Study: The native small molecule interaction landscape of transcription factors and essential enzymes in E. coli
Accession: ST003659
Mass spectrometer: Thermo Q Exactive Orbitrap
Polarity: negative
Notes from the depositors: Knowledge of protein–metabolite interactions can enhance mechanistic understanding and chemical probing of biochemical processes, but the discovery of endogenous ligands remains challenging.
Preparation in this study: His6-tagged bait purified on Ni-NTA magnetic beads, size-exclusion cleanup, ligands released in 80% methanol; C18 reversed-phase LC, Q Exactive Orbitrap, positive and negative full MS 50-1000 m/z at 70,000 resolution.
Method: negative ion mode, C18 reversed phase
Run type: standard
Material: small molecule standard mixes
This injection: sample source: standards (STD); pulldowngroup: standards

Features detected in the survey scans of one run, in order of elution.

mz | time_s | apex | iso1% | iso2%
309.006 | 110 | 1.2e4 | - | -
552.070 | 110 | 1.1e4 | - | -
402.986 | 110 | 1.1e4 | - | -
357.982 | 110 | 1.1e4 | - | -
192.855 | 110 | 9.8e3 | - | -
189.076 | 110 | 8.6e3 | - | -
190.014 | 110 | 7.7e3 | - | -
273.029 | 112 | 2.1e4 | - | -
257.064 | 112 | 1.4e4 | - | -
316.950 | 112 | 1.3e4 | - | -
247.978 | 113 | 1.9e4 | - | -
173.957 | 114 | 1.2e4 | - | -
339.104 | 114 | 8.7e3 | - | -
324.135 | 115 | 3.0e4 | - | -
286.955 | 115 | 6.4e3 | - | -
271.971 | 115 | 5.7e3 | - | -
213.076 | 116 | 1.2e4 | - | -
328.859 | 116 | 1.0e4 | - | -
249.040 | 117 | 1.4e4 | - | -
289.921 | 117 | 9.3e3 | - | -
215.914 | 117 | 8.7e3 | - | -
314.963 | 117 | 7.6e3 | - | -
322.866 | 117 | 7.2e3 | - | -
370.849 | 117 | 7.1e3 | - | -
169.833 | 117 | 6.8e3 | - | -
474.953 | 117 | 6.7e3 | - | -
192.855 | 117 | 5.2e3 | - | -
157.052 | 118 | 6.2e4 | - | -
213.015 | 118 | 5.0e4 | - | -
267.019 | 118 | 3.1e4 | - | -
362.989 | 118 | 1.8e4 | - | -
286.982 | 118 | 1.5e4 | - | -
278.069 | 118 | 1.5e4 | - | -
279.036 | 118 | 1.4e4 | - | -
202.886 | 118 | 1.3e4 | - | -
233.043 | 118 | 1.2e4 | - | -
178.017 | 118 | 9.8e3 | - | -
233.861 | 118 | 9.5e3 | - | -
223.014 | 118 | 8.3e3 | - | -
299.007 | 118 | 7.7e3 | - | -
